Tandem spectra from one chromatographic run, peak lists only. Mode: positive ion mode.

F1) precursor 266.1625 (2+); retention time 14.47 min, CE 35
mass	INTENSITY
123.167	7
165.161	2
175.728	2
184.172	6
222.164	100
223.127	11
239.154	3
257.763	77
293.187	6
310.227	84
311.230	11
367.266	8
368.270	2

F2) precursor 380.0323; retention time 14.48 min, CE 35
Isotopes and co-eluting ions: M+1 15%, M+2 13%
mass	INTENSITY
311.954	100

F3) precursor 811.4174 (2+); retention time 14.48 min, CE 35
mass	INTENSITY
290.329	2
308.188	3
439.192	2
456.224	2
665.746	3
666.476	12
679.888	11
680.575	49
682.949	2
722.987	13
728.150	8
736.810	100
737.542	24
788.467	21
789.523	2
793.283	7
794.003	8
801.901	3
994.628	3
995.551	3
1065.280	5
1066.459	7
1067.313	2
1164.424	8
1165.481	22
1166.632	6
1221.568	3
1222.515	9

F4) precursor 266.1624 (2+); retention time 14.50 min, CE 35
mass	INTENSITY
123.168	5
165.144	2
184.259	10
222.128	100
223.199	9
239.198	3
257.735	41
293.293	5
310.209	86
311.329	15
367.405	8
368.401	2

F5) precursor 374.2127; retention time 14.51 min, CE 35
mass	INTENSITY
147.112	3
212.143	1
226.103	2
228.278	1
242.065	2
243.125	11
244.127	1
248.118	2
266.213	100
267.151	1
275.302	1
286.098	1
298.818	2
310.191	1
313.118	1
317.369	2
323.661	3
328.128	4
330.011	1
335.937	3
339.091	2
339.861	3
352.922	2
356.317	32
357.246	12
364.884	7
365.687	8
366.324	2

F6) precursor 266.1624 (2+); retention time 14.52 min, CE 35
mass	INTENSITY
123.077	5
165.073	2
184.220	5
222.136	100
223.240	8
239.131	2
257.664	12
258.279	4
293.226	5
310.202	83
311.178	12
367.238	8
368.250	1

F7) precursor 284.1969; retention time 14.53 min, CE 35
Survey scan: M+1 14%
mass	INTENSITY
124.187	1
142.147	3
248.229	5
266.209	100

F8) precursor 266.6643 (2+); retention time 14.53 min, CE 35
mass	INTENSITY
123.178	7
165.117	1
175.677	1
184.139	6
184.776	1
222.118	100
223.105	11
224.146	1
239.180	3
257.844	22
258.848	1
293.163	6
310.212	79
311.261	13
312.227	2
367.344	10

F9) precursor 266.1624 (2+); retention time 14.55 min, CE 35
mass	INTENSITY
123.134	6
165.162	2
184.306	6
222.123	100
223.117	12
239.152	4
257.631	15
258.244	4
293.229	6
310.165	83
311.236	12
367.320	8
368.320	2

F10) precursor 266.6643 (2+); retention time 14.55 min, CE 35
mass	INTENSITY
123.127	6
165.116	2
175.750	2
184.231	7
222.147	100
223.195	12
224.193	1
239.158	2
257.786	18
293.281	5
310.216	88
311.288	17
312.263	1
367.327	7
368.297	2

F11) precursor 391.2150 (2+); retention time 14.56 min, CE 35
mass	INTENSITY
136.227	6
149.124	66
166.983	25
226.208	11
229.095	7
263.221	8
278.451	7
279.086	12
325.875	11
330.962	7
333.893	6
340.157	5
345.051	12
347.659	6
349.990	7
354.928	10
355.815	6
364.873	18
373.179	100
374.300	8
382.186	14
382.886	47
433.309	18
434.259	5
471.989	7
472.966	11
544.184	5
710.692	5

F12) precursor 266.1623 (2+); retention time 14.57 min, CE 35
mass	INTENSITY
123.081	6
165.114	2
175.700	2
184.215	7
222.102	100
223.172	9
239.224	2
257.855	19
293.183	6
310.230	86
311.260	10
367.240	9
368.360	2

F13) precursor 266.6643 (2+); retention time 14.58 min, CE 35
mass	INTENSITY
123.189	6
165.049	2
184.166	7
184.926	2
222.161	100
223.213	12
224.126	1
239.202	2
257.651	12
258.258	6
258.879	1
293.151	4
310.220	89
311.317	17
312.306	2
367.246	9
368.241	1

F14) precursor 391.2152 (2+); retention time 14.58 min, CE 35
mass	INTENSITY
136.071	6
147.204	6
149.138	70
167.110	9
226.306	5
260.599	6
278.589	11
279.190	5
295.838	5
313.368	5
318.050	5
326.383	10
327.306	6
331.198	5
333.828	7
345.117	5
348.409	5
355.210	6
356.231	8
373.158	100
376.986	4
382.203	13
383.037	28
408.940	8
431.146	9
433.458	6
473.220	7
489.341	6

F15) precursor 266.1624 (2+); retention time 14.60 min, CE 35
mass	INTENSITY
123.107	7
165.173	1
175.828	1
184.257	8
222.159	100
223.139	12
239.199	3
257.663	15
258.337	4
293.232	5
294.295	1
310.277	97
311.267	12
367.281	9
368.331	2

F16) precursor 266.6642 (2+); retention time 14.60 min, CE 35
mass	INTENSITY
123.150	5
165.101	2
175.690	1
184.215	8
222.123	100
223.198	11
239.219	3
257.795	21
258.866	2
293.213	6
294.194	2
310.198	85
311.262	14
312.349	1
367.318	8
368.379	1

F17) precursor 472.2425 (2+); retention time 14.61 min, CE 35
mass	INTENSITY
222.197	9
233.117	8
266.199	100
292.285	2
293.288	2
310.185	6
367.332	2
531.302	23

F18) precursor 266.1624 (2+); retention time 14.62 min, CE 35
mass	INTENSITY
123.188	5
165.150	1
175.788	1
184.291	9
222.141	100
223.121	10
239.218	3
257.805	17
293.173	4
294.263	1
310.246	78
311.243	16
367.307	9
368.359	2

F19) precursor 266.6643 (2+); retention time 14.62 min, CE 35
mass	INTENSITY
123.088	6
165.182	2
175.805	2
184.165	5
184.840	1
222.098	100
223.179	14
239.173	4
257.827	18
258.750	1
293.315	6
294.283	2
310.203	81
311.170	16
312.302	2
367.393	6
368.407	2

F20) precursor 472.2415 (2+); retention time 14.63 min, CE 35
mass	INTENSITY
222.123	11
233.113	8
245.235	3
246.174	2
257.850	1
266.219	100
267.165	1
292.215	2
293.335	2
310.118	9
367.355	2
454.218	1
531.398	24

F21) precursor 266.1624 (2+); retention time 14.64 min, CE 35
mass	INTENSITY
123.124	5
163.114	1
165.130	2
175.844	2
184.253	8
222.176	100
223.182	11
239.168	2
257.825	20
293.302	6
310.252	87
311.295	13
367.237	8
368.248	3

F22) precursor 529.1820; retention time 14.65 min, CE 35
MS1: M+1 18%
mass	INTENSITY
220.125	1
222.249	1
274.181	2
278.117	1
291.187	5
293.217	5
302.107	4
308.182	1
320.112	100
337.109	20
338.123	5
483.222	2
511.178	13
512.210	5

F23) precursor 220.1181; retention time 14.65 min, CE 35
mass	INTENSITY
116.124	6
174.208	4
184.066	31
202.110	100

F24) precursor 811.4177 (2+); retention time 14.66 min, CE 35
mass	INTENSITY
308.220	3
421.216	2
456.252	1
666.208	14
667.037	4
680.251	49
680.979	14
722.933	14
728.074	6
736.826	100
737.511	24
780.169	2
788.286	14
789.058	8
793.542	10
794.414	3
802.097	4
994.376	3
995.503	5
1065.483	4
1066.426	6
1067.463	2
1164.499	7
1165.530	15
1166.609	5
1221.487	3
1222.530	8
1223.564	2

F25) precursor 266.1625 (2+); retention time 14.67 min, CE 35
mass	INTENSITY
123.142	6
163.039	2
164.084	2
165.132	2
175.786	2
184.243	7
222.147	100
223.118	9
239.160	3
257.613	18
258.237	3
293.211	5
294.298	2
310.216	86
311.272	12
367.271	9
368.254	3

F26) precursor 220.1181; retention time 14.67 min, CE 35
mass	INTENSITY
116.143	5
174.144	5
184.130	27
202.137	100

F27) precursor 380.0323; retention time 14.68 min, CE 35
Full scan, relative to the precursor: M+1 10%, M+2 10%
mass	INTENSITY
311.964	100

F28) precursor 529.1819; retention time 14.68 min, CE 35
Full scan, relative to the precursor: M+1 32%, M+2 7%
mass	INTENSITY
220.182	1
222.231	1
274.115	1
278.213	2
291.212	5
292.185	1
293.166	5
302.241	4
320.098	100
337.086	19
338.068	5
483.123	2
494.177	1
511.163	12
512.063	5

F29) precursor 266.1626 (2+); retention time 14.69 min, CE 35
mass	INTENSITY
123.133	7
163.035	3
164.072	1
165.189	2
184.152	8
184.797	2
222.113	100
223.188	11
239.143	3
249.195	2
257.791	19
293.288	6
310.191	91
311.316	10
367.317	10
368.267	4

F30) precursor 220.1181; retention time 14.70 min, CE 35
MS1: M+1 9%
mass	INTENSITY
72.096	3
90.123	40
116.108	4
166.099	1
174.073	5
184.113	27
202.183	100

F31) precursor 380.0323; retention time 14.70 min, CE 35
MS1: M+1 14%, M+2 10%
mass	INTENSITY
311.967	100

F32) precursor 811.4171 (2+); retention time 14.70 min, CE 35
mass	INTENSITY
308.182	2
456.238	2
538.274	1
666.406	18
671.544	2
680.315	61
681.402	3
722.783	13
723.495	6
727.744	4
728.574	4
736.439	22
737.093	100
780.333	2
788.465	24
793.825	12
802.072	3
994.464	3
995.461	4
1065.507	5
1066.474	6
1067.575	3
1164.503	8
1165.511	18
1166.538	5
1221.461	4
1222.535	8
1223.598	2

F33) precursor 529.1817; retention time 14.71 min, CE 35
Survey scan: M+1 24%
mass	INTENSITY
220.122	1
274.190	2
278.124	1
291.215	3
292.178	1
293.238	4
302.169	3
308.120	1
320.122	100
337.072	20
338.079	6
367.166	1
483.314	2
511.133	14
512.135	6

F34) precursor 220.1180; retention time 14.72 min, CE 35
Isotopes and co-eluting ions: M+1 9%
mass	INTENSITY
90.063	41
116.088	5
166.156	1
174.150	4
184.169	25
202.086	100

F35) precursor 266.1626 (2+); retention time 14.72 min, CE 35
mass	INTENSITY
123.028	5
163.038	1
165.203	1
184.206	7
222.140	100
223.105	9
239.176	2
249.150	1
257.628	13
258.277	3
293.237	7
294.269	1
310.187	84
311.174	13
367.314	8
368.373	3

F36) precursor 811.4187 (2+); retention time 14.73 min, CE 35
mass	INTENSITY
308.302	3
666.148	9
666.972	5
671.592	2
680.374	66
681.375	4
722.768	13
723.465	4
728.061	5
736.770	100
737.503	34
780.456	2
788.351	17
789.061	8
793.702	12
794.615	2
802.131	4
994.426	3
995.573	3
1065.441	6
1066.491	8
1067.489	2
1164.481	7
1165.536	18
1166.505	5
1221.707	3
1222.557	7
1223.506	3

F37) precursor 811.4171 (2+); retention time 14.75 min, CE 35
mass	INTENSITY
308.208	2
439.078	2
456.065	2
666.192	14
666.830	3
680.207	53
681.080	13
722.966	18
727.648	2
728.514	8
736.777	100
737.492	34
788.539	16
789.465	6
793.075	3
794.008	9
802.115	4
994.564	2
995.564	3
1065.440	5
1066.481	8
1164.495	6
1165.499	19
1166.493	6
1221.591	2
1222.515	8
1223.522	3
1359.700	2

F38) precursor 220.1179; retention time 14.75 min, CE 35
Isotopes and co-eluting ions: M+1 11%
mass	INTENSITY
72.067	3
90.076	43
116.129	5
174.159	4
184.187	28
202.061	100

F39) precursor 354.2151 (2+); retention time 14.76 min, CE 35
mass	INTENSITY
111.124	1
125.109	2
129.141	3
139.081	1
157.130	2
163.038	26
164.094	1
168.723	3
258.553	3
267.363	10
279.188	2
299.113	13
300.157	1
322.358	3
327.827	2
331.282	5
336.324	50
337.379	3
345.758	100
391.256	32
392.313	6
515.398	1
533.362	19
534.366	4

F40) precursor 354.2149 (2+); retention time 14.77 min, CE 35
mass	INTENSITY
111.112	1
125.133	2
129.121	4
139.177	1
157.074	2
163.115	29
164.119	2
168.753	2
258.376	2
267.230	9
267.833	2
279.244	3
299.146	17
300.195	2
313.206	1
322.263	4
322.871	2
327.844	4
331.322	3
336.330	51
337.453	2
345.722	100
346.356	11
391.311	38
392.376	6
515.277	2
533.327	19
534.349	4

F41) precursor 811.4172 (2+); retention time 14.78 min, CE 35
mass	INTENSITY
308.339	3
456.355	2
666.206	10
666.854	4
680.251	46
680.954	15
722.856	10
723.533	6
727.922	3
728.539	4
736.837	100
737.523	23
780.941	2
788.562	22
793.513	13
794.487	3
802.060	5
994.338	3
995.561	4
1065.548	3
1066.539	6
1067.472	2
1164.453	7
1165.527	18
1166.530	7
1221.469	3
1222.467	7
1223.567	2

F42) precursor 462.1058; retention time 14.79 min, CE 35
mass	INTENSITY
163.079	8
165.153	2
190.216	3
217.136	2
228.108	33
254.082	1
270.088	34
288.062	12
403.906	2
416.114	10
426.095	6
444.059	100

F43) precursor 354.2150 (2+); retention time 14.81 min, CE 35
mass	INTENSITY
111.093	1
125.200	2
129.110	4
139.093	2
145.125	1
157.157	2
163.160	33
164.171	3
168.877	3
208.355	2
258.474	4
267.164	14
267.864	2
279.230	2
299.166	19
300.227	1
322.458	6
327.704	4
331.244	5
336.365	55
337.374	6
345.675	100
346.348	18
391.232	44
392.209	5
515.323	3
533.341	21
534.305	3

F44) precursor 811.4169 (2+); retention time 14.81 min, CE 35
mass	INTENSITY
308.198	2
456.269	2
666.217	9
666.969	2
680.241	32
681.028	13
722.707	10
723.433	5
727.992	4
736.957	100
737.921	4
780.306	3
788.284	11
788.966	7
793.638	9
794.640	2
802.003	3
994.441	2
995.613	3
1065.513	2
1066.498	6
1067.377	2
1164.438	7
1165.557	12
1166.658	3
1221.599	2
1222.532	6
1223.476	2

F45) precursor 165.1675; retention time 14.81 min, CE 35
mass	INTENSITY
102.979	4
107.140	4
127.120	100
129.086	15
132.162	5
133.163	8
136.141	2
144.178	5
147.057	10
158.811	8
160.940	3

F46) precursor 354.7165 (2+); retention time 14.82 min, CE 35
mass	INTENSITY
111.138	1
125.077	3
129.104	3
139.131	1
157.038	2
163.135	23
164.105	2
168.690	2
258.464	3
267.422	6
279.328	1
299.165	14
300.139	2
322.335	4
327.705	2
331.339	4
336.433	33
337.356	4
345.822	100
391.219	27
392.267	6
533.313	13
534.409	5

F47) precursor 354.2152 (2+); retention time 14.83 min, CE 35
mass	INTENSITY
111.124	2
125.153	3
129.138	4
139.075	2
157.077	2
160.278	1
163.030	31
164.057	2
168.662	5
258.297	3
267.200	10
279.287	3
299.144	19
300.170	1
313.663	1
322.360	5
327.611	4
331.312	6
336.271	45
337.119	10
345.646	100
346.327	15
391.269	41
392.270	4
533.351	22
534.367	5

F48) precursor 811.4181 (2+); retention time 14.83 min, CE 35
mass	INTENSITY
308.084	2
309.262	2
666.227	17
666.868	5
671.620	4
680.411	72
681.493	2
683.258	2
722.884	17
727.770	4
728.473	5
736.787	100
737.486	35
788.504	25
793.744	9
794.591	2
802.054	3
994.328	2
995.473	6
1065.574	5
1066.478	7
1137.351	2
1164.638	9
1165.617	20
1166.606	6
1221.458	4
1222.558	8
1223.596	2

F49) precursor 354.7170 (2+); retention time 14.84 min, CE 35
mass	INTENSITY
111.024	2
125.115	2
129.104	3
139.094	1
157.065	1
163.030	24
164.081	2
168.694	3
258.208	3
267.343	11
279.340	1
299.170	14
300.283	2
314.083	1
322.211	2
328.013	4
331.176	3
331.798	1
336.313	33
337.098	9
345.843	100
346.816	2
391.315	34
392.329	7
515.386	1
533.374	17
534.445	5

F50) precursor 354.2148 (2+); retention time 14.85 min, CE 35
mass	INTENSITY
111.102	2
125.174	4
129.066	4
139.147	3
156.877	2
163.128	34
164.166	1
168.851	3
258.022	1
258.866	2
267.330	10
279.241	2
299.152	18
300.164	1
313.599	1
317.246	1
322.359	5
327.678	5
331.260	7
336.330	53
337.428	5
345.692	100
346.329	11
391.274	45
392.290	5
515.352	2
533.361	25
534.455	7

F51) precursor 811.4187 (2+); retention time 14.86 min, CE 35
mass	INTENSITY
308.210	2
456.199	2
666.374	16
667.327	3
671.822	2
680.234	45
680.988	19
723.126	13
727.847	4
728.604	5
736.779	100
737.489	36
787.935	2
788.538	19
793.244	5
794.030	9
802.089	5
995.382	5
1065.534	4
1066.525	7
1067.527	2
1164.502	8
1165.528	20
1166.607	5
1221.489	4
1222.464	9
1223.520	2
1359.682	3

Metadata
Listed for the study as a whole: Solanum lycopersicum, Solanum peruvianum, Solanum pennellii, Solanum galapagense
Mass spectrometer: LTQ-FT (Thermo Fisher Scientific)
Run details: cultivar: LA0716; tissue: fruit; organism: Solanum pennellii
Dataset: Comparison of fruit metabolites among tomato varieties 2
